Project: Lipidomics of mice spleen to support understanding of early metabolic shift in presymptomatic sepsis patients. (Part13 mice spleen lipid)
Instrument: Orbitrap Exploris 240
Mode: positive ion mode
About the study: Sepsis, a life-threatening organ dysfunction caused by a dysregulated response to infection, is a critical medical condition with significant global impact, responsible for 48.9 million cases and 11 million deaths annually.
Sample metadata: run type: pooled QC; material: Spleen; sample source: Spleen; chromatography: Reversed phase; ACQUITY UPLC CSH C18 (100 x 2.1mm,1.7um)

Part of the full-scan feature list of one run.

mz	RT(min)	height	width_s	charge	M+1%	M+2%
703.395	0.76	1.5e6	3	-	-	-
472.290	0.76	1.4e6	5	-	-	-
585.338	0.76	1.3e6	5	-	-	-
500.302	0.76	9.0e5	5	-	-	-
516.295	0.78	1.8e6	2	-	-	-
289.191	0.78	1.4e6	5	-	-	-
910.491	0.78	1.1e6	4	-	-	-
277.083	0.78	8.6e5	3	-	-	-
312.041	0.78	8.1e5	3	-	-	-
483.981	0.79	8.7e5	3	-	-	-
385.201	0.79	8.4e5	3	-	-	-
443.206	0.79	6.5e5	3	-	-	-
499.305	0.80	1.4e6	10	-	-	-
530.311	0.80	1.0e6	3	-	-	-
458.289	0.80	8.7e5	3	-	-	-
725.969	0.80	7.1e5	4	-	-	-
228.268	0.80	6.8e5	3	-	-	-
274.274	0.80	3.7e5	3	-	-	-
429.227	0.81	5.3e5	3	-	-	-
455.785	0.81	3.9e5	5	-	-	-
471.185	0.81	3.8e5	3	-	-	-
217.079	0.81	3.5e5	3	-	-	-
356.071	0.81	3.0e5	3	-	-	-
359.021	0.81	2.5e5	3	-	-	-
609.380	0.81	2.2e5	3	-	-	-
295.101	0.82	9.2e5	4	-	-	-
540.363	0.82	7.6e5	7	-	-	-
362.188	0.82	4.3e5	3	-	-	-
327.207	0.82	3.2e5	3	-	-	-
495.304	0.82	2.5e5	3	-	-	-
214.123	0.82	2.1e5	3	-	-	-
712.916	0.82	1.9e5	3	-	-	-
288.290	0.83	1.3e6	6	1	19	-
317.130	0.83	8.1e5	3	-	-	-
214.253	0.83	4.6e5	3	-	-	-
810.041	0.83	3.7e5	5	-	-	-
755.469	0.83	3.1e5	6	-	-	-
405.524	0.83	2.9e5	7	-	-	-
565.354	0.83	2.5e5	5	-	-	-
587.366	0.83	2.1e5	5	-	-	-
543.842	0.83	2.1e5	3	-	-	-
279.102	0.84	2.9e5	3	-	-	-
471.340	0.84	2.7e5	5	2	63	-
358.980	0.84	2.5e5	3	-	-	-
493.353	0.84	2.0e5	4	-	-	-
472.306	0.85	1.0e6	4	1	32	-
335.132	0.85	6.8e5	5	1	17	-
253.180	0.85	6.5e5	3	-	-	-
399.217	0.85	4.8e5	4	1	25	-
449.327	0.85	3.6e5	4	2	39	-
381.120	0.85	2.6e5	4	-	-	-
880.620	0.85	2.6e5	4	1	59	-
521.327	0.85	2.1e5	4	2	69	-
244.263	0.85	2.0e5	5	-	-	-
868.516	0.85	1.9e5	5	1	46	-
203.143	0.85	1.9e5	4	-	-	-
477.223	0.86	5.2e5	3	-	-	-
836.594	0.86	3.8e5	5	1	58	-
505.254	0.86	3.4e5	4	-	-	-
936.568	0.86	2.4e5	5	1	39	-
348.059	0.86	2.3e5	3	-	-	-
508.384	0.86	2.2e5	3	-	-	-
980.594	0.86	2.0e5	5	1	44	-
407.136	0.86	1.9e5	5	-	-	-
288.253	0.86	1.9e5	3	-	-	-
452.322	0.87	1.0e6	3	1	27	-
414.228	0.87	9.6e5	3	1	35	-
533.286	0.87	8.6e5	4	1	26	-
307.032	0.87	7.3e5	3	1	12	54
792.568	0.87	7.3e5	5	1	51	15
866.556	0.87	6.2e5	9	2	104	-
460.197	0.87	6.0e5	4	1	29	-
283.126	0.87	5.5e5	5	1	18	-
304.300	0.87	5.4e5	4	1	28	-
442.258	0.87	3.5e5	4	-	-	-
892.542	0.87	2.6e5	5	1	50	-
405.301	0.87	2.4e5	5	2	54	-
263.200	0.87	2.1e5	3	-	-	-
567.364	0.88	1.6e6	4	1	34	-
297.082	0.88	9.1e5	4	-	-	-
640.895	0.88	8.9e5	11	2	45	-
339.153	0.88	8.4e5	6	1	19	-
530.348	0.88	5.3e5	5	1	29	-
331.217	0.88	4.7e5	4	1	22	-
225.043	0.88	4.4e5	4	-	-	-
371.198	0.88	3.6e5	3	-	-	-
225.061	0.88	3.1e5	4	-	-	-
427.314	0.88	3.0e5	5	-	-	-
281.051	0.88	2.0e5	6	-	-	-
315.093	0.88	1.7e5	2	-	-	-
704.516	0.89	1.7e6	5	1	45	14
748.542	0.89	1.3e6	5	1	40	11
478.236	0.89	1.0e6	3	1	24	32
516.332	0.89	9.3e5	3	1	33	-
578.040	0.89	8.5e5	9	3	95	-
450.204	0.89	8.2e5	3	1	27	30
224.062	0.89	4.0e5	4	-	-	-
492.251	0.89	3.7e5	3	-	-	-
427.264	0.89	3.3e5	6	3	54	-
251.128	0.89	2.9e5	3	-	-	-
